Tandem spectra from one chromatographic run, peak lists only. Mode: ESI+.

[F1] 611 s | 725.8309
119.0104 / 7%
146.0245 / 8%
185.1239 / 8%
214.1441 / 11%
247.8238 / 7%
267.1784 / 11%
309.2824 / 7%
399.0321 / 8%
454.9695 / 7%
457.2657 / 8%
659.5024 / 9%
660.0705 / 7%
663.4619 / 13%
664.4664 / 7%
670.1000 / 7%
680.6429 / 7%
685.4353 / 48%
685.4914 / 12%
686.4311 / 28%
722.5000 / 9%
722.5505 / 8%
723.0179 / 7%
723.5068 / 25%
723.6185 / 7%
723.8795 / 8%
724.0001 / 20%
725.8312 / 100%

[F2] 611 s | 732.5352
81.0332 / 3%
94.0705 / 3%
117.0882 / 3%
165.0949 / 3%
205.1531 / 2%
227.8117 / 3%
241.2596 / 3%
263.2343 / 3%
325.1570 / 3%
372.1842 / 3%
437.2949 / 3%
525.3399 / 3%
561.2385 / 3%
641.4282 / 3%
651.9550 / 3%
673.4669 / 2%
688.4429 / 3%
690.9374 / 4%
707.4723 / 3%
729.3558 / 4%
729.4946 / 85%
729.8075 / 3%
729.9152 / 3%
729.9977 / 100%
730.1609 / 4%
730.4955 / 37%
730.9966 / 10%
732.5346 / 45%

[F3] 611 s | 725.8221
101.0963 / 4%
102.1047 / 5%
123.0926 / 5%
206.1340 / 5%
265.2636 / 4%
292.6932 / 9%
408.2507 / 4%
429.2971 / 4%
431.2523 / 4%
445.2710 / 4%
468.3100 / 4%
495.2610 / 5%
515.3408 / 6%
521.0863 / 4%
551.3170 / 11%
553.3710 / 4%
685.4341 / 33%
686.4421 / 15%
687.4382 / 5%
694.9738 / 4%
699.9641 / 4%
709.7233 / 6%
722.8348 / 4%
723.4656 / 11%
723.5102 / 7%
723.7416 / 8%
724.0099 / 6%
724.1905 / 5%
725.8322 / 100%

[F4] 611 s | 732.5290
189.0372 / 3%
232.1052 / 3%
241.2549 / 3%
252.0901 / 3%
306.2520 / 4%
309.1870 / 3%
309.2697 / 4%
332.0299 / 4%
414.3369 / 3%
422.3284 / 4%
455.1721 / 3%
590.3928 / 4%
606.9623 / 4%
620.4470 / 3%
642.4486 / 3%
644.6441 / 3%
663.5029 / 3%
668.0091 / 3%
685.2639 / 4%
707.0282 / 3%
709.9981 / 5%
721.5732 / 3%
728.9896 / 6%
729.1054 / 3%
729.3965 / 3%
729.4979 / 100%
729.9073 / 3%
729.9988 / 97%
730.0922 / 3%
730.1398 / 5%
730.2632 / 3%
730.4991 / 37%
731.0006 / 11%
732.5369 / 88%

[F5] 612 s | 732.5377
101.0948 / 3%
157.1213 / 3%
215.1350 / 4%
277.2281 / 6%
306.2531 / 4%
341.2758 / 3%
353.1581 / 4%
394.9434 / 3%
403.1133 / 4%
404.9731 / 5%
479.3317 / 4%
491.2261 / 4%
507.2851 / 3%
545.7721 / 3%
632.6965 / 5%
668.5226 / 3%
693.1767 / 6%
707.9725 / 3%
728.4619 / 4%
728.7662 / 4%
728.8861 / 4%
728.9959 / 5%
729.4969 / 100%
729.9985 / 83%
730.1386 / 8%
730.2113 / 5%
730.4972 / 70%
730.5716 / 12%
730.9907 / 27%
732.5388 / 77%

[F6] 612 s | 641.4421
118.9721 / 7%
176.9944 / 5%
183.0653 / 5%
233.9719 / 5%
239.0891 / 5%
255.2328 / 7%
262.8825 / 6%
275.0396 / 7%
283.2625 / 22%
286.1798 / 10%
289.0987 / 5%
297.0134 / 5%
305.0786 / 9%
306.1049 / 9%
309.2780 / 7%
311.2966 / 5%
362.0843 / 5%
368.2683 / 5%
381.1947 / 8%
534.0076 / 5%
578.9843 / 6%
582.2988 / 5%
596.0026 / 5%
636.7753 / 6%
637.7081 / 8%
637.9340 / 8%
638.4543 / 11%
638.9460 / 8%
639.0735 / 5%
639.3553 / 5%
639.4324 / 5%
639.4978 / 5%
639.5461 / 5%
641.4381 / 100%

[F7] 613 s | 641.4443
89.0548 / 3%
109.1007 / 4%
153.0935 / 5%
163.1331 / 7%
173.0780 / 4%
209.0790 / 4%
217.0993 / 4%
241.0667 / 4%
255.2211 / 4%
279.1146 / 5%
283.2636 / 6%
293.1405 / 4%
309.1375 / 4%
309.2806 / 5%
385.1781 / 3%
436.9889 / 4%
441.8631 / 4%
459.3724 / 4%
551.9860 / 4%
552.2046 / 4%
560.9686 / 4%
578.5153 / 3%
583.3671 / 4%
636.5724 / 4%
637.0433 / 5%
637.6866 / 12%
637.8143 / 7%
637.9315 / 6%
637.9629 / 8%
638.1929 / 7%
638.4474 / 4%
638.5614 / 11%
639.3391 / 5%
639.4531 / 8%
639.5376 / 3%
641.4417 / 100%

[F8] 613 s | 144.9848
121.9654 / 100%
122.9683 / 3%
123.9653 / 6%
131.9612 / 62%
133.9576 / 5%
144.9833 / 25%

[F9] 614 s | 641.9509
90.9790 / 11%
137.0664 / 9%
217.1015 / 11%
218.1093 / 18%
222.0869 / 10%
229.0023 / 14%
233.0834 / 11%
259.1721 / 11%
276.1987 / 11%
283.2626 / 26%
303.1625 / 12%
319.1563 / 9%
338.1234 / 9%
351.1797 / 10%
357.1521 / 12%
357.2533 / 9%
359.8257 / 14%
381.1683 / 9%
410.7599 / 10%
414.3859 / 9%
475.2551 / 10%
477.2272 / 9%
539.3433 / 10%
602.8942 / 9%
620.9788 / 9%
630.4558 / 13%
637.9590 / 18%
638.9857 / 9%
639.3026 / 20%
639.4080 / 19%
640.3055 / 9%
640.4230 / 14%
641.9465 / 100%

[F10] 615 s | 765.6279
101.0693 / 23%
157.1146 / 8%
175.1273 / 8%
226.9576 / 7%
236.9979 / 9%
247.8322 / 7%
263.1135 / 7%
293.1923 / 9%
305.1564 / 8%
312.3073 / 11%
365.7536 / 12%
448.2673 / 9%
453.0591 / 9%
511.3080 / 8%
512.6804 / 7%
619.9386 / 9%
664.4925 / 8%
706.4802 / 9%
707.4700 / 11%
715.8319 / 7%
724.0594 / 7%
731.7191 / 9%
734.7406 / 8%
745.8807 / 7%
752.1085 / 9%
762.0483 / 12%
762.9967 / 7%
763.4985 / 7%
763.9981 / 11%
765.6242 / 100%

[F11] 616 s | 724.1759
81.0302 / 67%
140.9987 / 30%
234.1533 / 42%
247.8258 / 35%
255.0391 / 30%
264.1806 / 35%
303.8936 / 34%
305.8698 / 30%
311.1313 / 31%
379.2614 / 40%
387.2571 / 31%
441.3249 / 39%
447.2807 / 45%
458.8078 / 38%
530.8055 / 36%
612.9157 / 31%
668.9336 / 39%
679.4656 / 38%
685.4332 / 100%
686.4413 / 67%
720.5071 / 50%
721.2734 / 46%
721.4756 / 62%
721.5270 / 45%
722.5149 / 76%
724.1810 / 61%

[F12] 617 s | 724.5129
81.0379 / 33%
180.9991 / 33%
183.2134 / 38%
197.0709 / 33%
217.1060 / 40%
273.1841 / 50%
277.2237 / 48%
299.2892 / 36%
309.1238 / 33%
343.1943 / 32%
349.2357 / 39%
359.2502 / 44%
369.2596 / 43%
380.2525 / 44%
389.2383 / 37%
583.4141 / 33%
663.4381 / 43%
685.4287 / 100%
686.4374 / 81%
692.1353 / 42%
705.4830 / 32%
721.4855 / 46%
722.5186 / 40%
724.5150 / 45%

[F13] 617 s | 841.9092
214.1598 / 12%
248.1357 / 7%
286.1328 / 7%
337.1870 / 7%
356.2497 / 7%
394.1937 / 8%
413.3322 / 7%
519.3464 / 11%
563.3801 / 10%
618.9536 / 10%
744.1506 / 7%
767.4953 / 7%
778.3231 / 12%
783.5709 / 16%
784.0675 / 16%
795.6019 / 7%
796.0272 / 8%
796.7422 / 9%
806.5074 / 8%
837.5977 / 10%
837.6313 / 17%
838.0717 / 15%
838.5391 / 7%
839.6348 / 18%
840.1251 / 17%
840.2236 / 15%
841.9136 / 100%

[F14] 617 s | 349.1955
133.0804 / 54%
173.0892 / 84%
180.1705 / 65%
231.1356 / 43%
239.0737 / 51%
328.9937 / 62%
347.1700 / 100%
347.1955 / 65%

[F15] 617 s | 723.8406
81.0328 / 27%
117.0908 / 43%
176.1342 / 20%
180.1115 / 22%
255.1549 / 25%
267.1786 / 41%
277.2227 / 47%
293.1939 / 22%
313.2077 / 24%
475.7893 / 20%
563.3699 / 41%
679.4612 / 31%
685.4351 / 100%
687.2113 / 24%
699.7148 / 24%
720.4913 / 39%
720.8047 / 34%
721.4742 / 31%
721.5417 / 31%
721.5991 / 23%
723.8386 / 57%

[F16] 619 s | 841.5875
158.9622 / 7%
173.0755 / 9%
175.1210 / 7%
186.1254 / 7%
213.0143 / 8%
272.1609 / 7%
283.0983 / 8%
294.8186 / 6%
381.2506 / 6%
389.2508 / 6%
393.2715 / 8%
400.8148 / 6%
497.3382 / 6%
503.3731 / 8%
508.2541 / 7%
513.2572 / 10%
552.3520 / 7%
604.8879 / 6%
652.9128 / 8%
717.3779 / 7%
726.1644 / 9%
756.3554 / 8%
791.5350 / 7%
803.9869 / 7%
812.5328 / 8%
822.1849 / 6%
837.6147 / 7%
838.5494 / 8%
839.2092 / 8%
839.8266 / 7%
839.9280 / 6%
839.9802 / 7%
841.5842 / 100%

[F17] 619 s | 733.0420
83.0865 / 3%
175.1350 / 3%
211.0709 / 3%
211.0959 / 3%
234.0742 / 3%
236.9315 / 4%
257.1769 / 4%
301.2013 / 3%
302.7325 / 5%
306.2229 / 3%
306.8167 / 3%
393.0574 / 3%
516.3438 / 3%
520.3356 / 3%
718.3865 / 3%
722.9400 / 3%
724.6609 / 4%
729.4871 / 4%
729.6580 / 4%
729.9928 / 6%
730.0573 / 3%
730.1422 / 6%
730.4894 / 9%
730.5980 / 3%
731.0176 / 6%
731.0992 / 4%
731.1396 / 5%
731.1846 / 6%
733.0378 / 100%

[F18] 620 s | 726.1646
87.0429 / 5%
101.0973 / 5%
157.1007 / 4%
174.0640 / 3%
247.8369 / 6%
248.1609 / 4%
267.1776 / 4%
329.1970 / 4%
496.3351 / 3%
603.9052 / 4%
663.0140 / 3%
670.4576 / 4%
685.4042 / 3%
685.4465 / 12%
686.4441 / 10%
699.9978 / 3%
701.1313 / 3%
720.0948 / 3%
722.4935 / 4%
722.5935 / 4%
723.0273 / 3%
723.3116 / 3%
723.4872 / 6%
723.6104 / 4%
723.8422 / 6%
723.9954 / 5%
724.4989 / 8%
726.1647 / 100%

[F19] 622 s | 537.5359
97.0693 / 6%
123.0364 / 3%
179.0680 / 4%
187.0365 / 3%
203.0526 / 4%
244.9337 / 3%
244.9835 / 3%
252.0905 / 3%
269.0020 / 3%
281.2951 / 23%
282.2809 / 100%
283.2836 / 19%
283.3231 / 4%
284.3085 / 5%
297.1328 / 3%
299.3074 / 29%
345.1994 / 3%
349.1259 / 3%
373.2342 / 3%
374.2277 / 3%
382.8056 / 4%
426.7964 / 3%
453.7969 / 4%
459.3523 / 3%
467.2074 / 3%
490.1140 / 3%
490.7971 / 3%
501.2164 / 3%
509.2214 / 4%
512.0159 / 4%
526.0760 / 4%
535.0983 / 5%
535.2996 / 3%
535.3988 / 3%
536.0306 / 4%
537.5406 / 56%

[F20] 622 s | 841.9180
237.1102 / 6%
334.8917 / 7%
335.2183 / 6%
367.1758 / 7%
377.2389 / 8%
402.2615 / 6%
468.8147 / 6%
480.3381 / 7%
505.3679 / 6%
523.8762 / 9%
670.8780 / 6%
677.4543 / 6%
681.4830 / 6%
700.4769 / 6%
734.8198 / 6%
737.4912 / 8%
737.6572 / 7%
764.5298 / 6%
783.5493 / 5%
825.5365 / 6%
836.9843 / 7%
838.0385 / 7%
838.1688 / 7%
838.5707 / 20%
839.0747 / 7%
839.5727 / 12%
839.9268 / 7%
840.0922 / 10%
840.2628 / 5%
841.9129 / 100%

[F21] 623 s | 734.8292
85.1008 / 4%
87.0391 / 4%
185.1151 / 4%
203.0284 / 3%
222.9547 / 3%
244.1701 / 3%
247.0476 / 3%
247.8427 / 5%
261.1264 / 4%
269.7018 / 5%
334.2028 / 3%
369.1381 / 4%
433.2582 / 4%
445.2773 / 3%
487.2774 / 3%
489.3239 / 4%
495.8736 / 3%
511.3377 / 4%
559.0211 / 3%
562.5555 / 3%
605.3975 / 4%
609.9498 / 3%
671.4658 / 3%
716.4940 / 3%
731.4949 / 3%
732.5329 / 100%
733.0364 / 64%
733.1605 / 3%
734.8240 / 20%

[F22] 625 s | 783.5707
133.9715 / 7%
137.0604 / 7%
160.9809 / 7%
169.1966 / 8%
270.2216 / 8%
272.1826 / 6%
327.0930 / 6%
380.2440 / 9%
411.2853 / 7%
560.5217 / 9%
617.9395 / 8%
701.4971 / 8%
720.3001 / 6%
725.4910 / 7%
725.8459 / 8%
725.9135 / 10%
726.1714 / 13%
726.8379 / 8%
728.4884 / 6%
730.1818 / 10%
750.8860 / 9%
755.9988 / 9%
767.7673 / 7%
770.0393 / 11%
779.5348 / 11%
780.5242 / 14%
781.0250 / 11%
781.3472 / 6%
781.5321 / 18%
781.6368 / 8%
781.7621 / 17%
783.5682 / 100%

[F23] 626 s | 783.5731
324.0752 / 6%
325.2687 / 5%
347.1669 / 5%
430.2790 / 6%
475.3040 / 5%
509.4743 / 6%
613.3990 / 5%
618.4443 / 5%
620.3312 / 5%
662.8325 / 7%
709.6101 / 5%
710.4742 / 9%
717.8073 / 5%
726.1720 / 8%
726.2197 / 8%
726.4958 / 13%
726.8427 / 5%
742.7580 / 6%
745.1825 / 7%
748.0412 / 6%
768.7885 / 7%
769.8630 / 6%
779.4711 / 5%
780.3629 / 6%
780.5108 / 6%
780.5708 / 10%
780.8435 / 8%
781.0997 / 20%
781.3345 / 9%
781.4875 / 9%
781.5644 / 7%
781.6210 / 9%
781.7017 / 5%
781.7799 / 19%
782.0311 / 11%
783.5693 / 100%

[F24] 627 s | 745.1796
185.1214 / 8%
197.9691 / 7%
214.1543 / 6%
267.0801 / 5%
273.1849 / 6%
283.2692 / 6%
295.1454 / 7%
301.2007 / 6%
305.8715 / 6%
367.1696 / 5%
450.2326 / 5%
466.9788 / 6%
474.3135 / 6%
563.0264 / 5%
619.4208 / 6%
737.4985 / 5%
740.0812 / 6%
741.4349 / 6%
742.5329 / 9%
742.8578 / 12%
743.0097 / 8%
743.1870 / 6%
743.5054 / 8%
743.6783 / 7%
745.1753 / 100%

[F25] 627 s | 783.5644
83.0600 / 8%
85.1016 / 7%
125.0793 / 5%
209.0748 / 8%
211.1282 / 5%
215.1230 / 7%
266.1887 / 9%
283.2639 / 8%
313.2071 / 7%
390.3269 / 7%
399.1356 / 6%
453.9557 / 7%
525.3631 / 6%
619.3719 / 5%
638.3986 / 7%
659.3263 / 7%
715.4778 / 6%
725.4759 / 10%
726.5015 / 7%
735.1640 / 6%
738.5068 / 8%
740.5215 / 6%
744.1413 / 11%
744.8404 / 6%
745.1871 / 7%
768.0298 / 6%
779.5277 / 11%
780.0831 / 10%
780.5748 / 10%
781.2444 / 8%
781.5477 / 17%
781.5865 / 17%
781.7982 / 9%
781.9362 / 11%
782.0452 / 10%
783.5643 / 100%

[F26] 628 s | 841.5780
99.0792 / 8%
185.0325 / 9%
186.1238 / 9%
190.9689 / 10%
231.0251 / 9%
285.0160 / 10%
310.2962 / 8%
351.7196 / 9%
425.2704 / 11%
442.0042 / 8%
471.2015 / 9%
505.3443 / 10%
524.3538 / 10%
625.3350 / 8%
638.3282 / 10%
762.0814 / 12%
762.5170 / 8%
782.9279 / 10%
788.4210 / 10%
792.1603 / 13%
835.2588 / 8%
838.5845 / 14%
838.7620 / 13%
839.0581 / 8%
839.1641 / 9%
839.5809 / 20%
841.5788 / 100%

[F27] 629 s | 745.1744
87.0559 / 4%
166.1303 / 4%
215.1385 / 4%
247.8308 / 5%
248.1667 / 14%
268.1796 / 4%
273.1657 / 5%
302.1389 / 5%
331.1835 / 4%
351.7277 / 4%
389.2589 / 6%
445.2690 / 5%
447.2929 / 5%
503.3357 / 4%
553.3784 / 4%
679.4532 / 6%
700.0044 / 4%
700.9860 / 4%
737.4993 / 4%
737.5419 / 4%
740.2447 / 5%
741.0625 / 4%
742.1749 / 7%
742.4876 / 7%
743.1913 / 6%
743.5239 / 6%
745.1763 / 100%

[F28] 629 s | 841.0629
177.1222 / 50%
255.1547 / 52%
332.2260 / 58%
363.1409 / 40%
371.2440 / 42%
380.2530 / 60%
399.1771 / 43%
409.2626 / 40%
443.2118 / 42%
612.4749 / 80%
641.8924 / 37%
678.4537 / 48%
683.3790 / 42%
733.9919 / 37%
761.5571 / 68%
777.5290 / 47%
782.2856 / 42%
787.1638 / 40%
796.5820 / 63%
797.5515 / 37%
800.2754 / 63%
820.0995 / 72%
822.5136 / 100%
835.1044 / 45%
837.5825 / 53%
838.0686 / 50%
839.3167 / 63%
841.0616 / 68%

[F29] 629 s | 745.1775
99.0814 / 4%
186.1218 / 6%
193.1111 / 4%
207.0633 / 4%
215.1442 / 4%
247.1911 / 4%
247.8354 / 4%
255.1673 / 4%
267.1575 / 4%
286.8748 / 5%
290.9796 / 4%
360.7776 / 4%
364.9255 / 4%
370.2580 / 5%
398.9863 / 5%
438.2981 / 5%
438.7902 / 4%
455.1956 / 4%
583.8881 / 4%
677.4910 / 5%
679.4662 / 6%
708.5751 / 4%
742.7386 / 4%
743.1600 / 5%
743.5294 / 17%
745.1776 / 100%

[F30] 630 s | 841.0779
125.0589 / 51%
173.0800 / 64%
217.0812 / 73%
255.1552 / 71%
278.2144 / 51%
389.2547 / 73%
409.2436 / 62%
438.2913 / 49%
525.8701 / 56%
527.3815 / 64%
539.2925 / 56%
612.4917 / 51%
706.2463 / 49%
716.5187 / 56%
720.9894 / 56%
725.5038 / 58%
730.9882 / 49%
746.0389 / 47%
772.1793 / 56%
786.8525 / 51%
805.5841 / 58%
807.5472 / 89%
816.5541 / 60%
837.5547 / 100%
838.0825 / 80%
839.0421 / 67%

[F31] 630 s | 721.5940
117.0925 / 11%
150.0894 / 9%
209.0811 / 7%
221.0730 / 7%
285.9129 / 7%
294.2184 / 9%
357.8932 / 8%
409.2692 / 7%
439.2680 / 7%
455.7746 / 7%
464.8776 / 6%
495.2452 / 8%
505.3452 / 7%
540.9818 / 7%
545.3698 / 9%
554.3757 / 8%
630.0306 / 7%
636.2546 / 5%
645.6365 / 8%
663.4821 / 6%
666.5732 / 7%
678.6429 / 7%
683.4935 / 6%
685.4365 / 11%
704.9742 / 6%
719.4861 / 8%
719.5455 / 9%
721.6013 / 100%

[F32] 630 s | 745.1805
99.0829 / 2%
181.0822 / 3%
268.9839 / 3%
291.2103 / 3%
325.2066 / 3%
349.9302 / 4%
563.3718 / 3%
621.4120 / 6%
678.8625 / 3%
726.9948 / 3%
740.6409 / 3%
741.7395 / 3%
742.2066 / 3%
743.1965 / 5%
743.3853 / 4%
743.5184 / 10%
745.1810 / 100%

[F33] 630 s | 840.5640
205.0936 / 23%
217.0707 / 30%
248.9831 / 46%
253.1024 / 33%
390.2672 / 26%
397.2735 / 26%
422.2938 / 27%
466.8374 / 44%
541.3472 / 27%
568.8716 / 31%
600.3646 / 30%
649.7963 / 26%
652.9304 / 25%
702.7776 / 30%
715.3713 / 23%
729.0553 / 24%
737.1939 / 29%
737.2697 / 30%
744.8363 / 30%
745.1315 / 23%
752.5159 / 33%
768.8040 / 26%
772.5433 / 23%
779.3023 / 25%
789.1236 / 26%
795.5021 / 39%
796.5240 / 26%
797.5382 / 26%
806.0264 / 23%
810.5412 / 24%
837.2515 / 23%
837.5734 / 32%
837.6295 / 35%
838.5667 / 48%
840.5720 / 100%
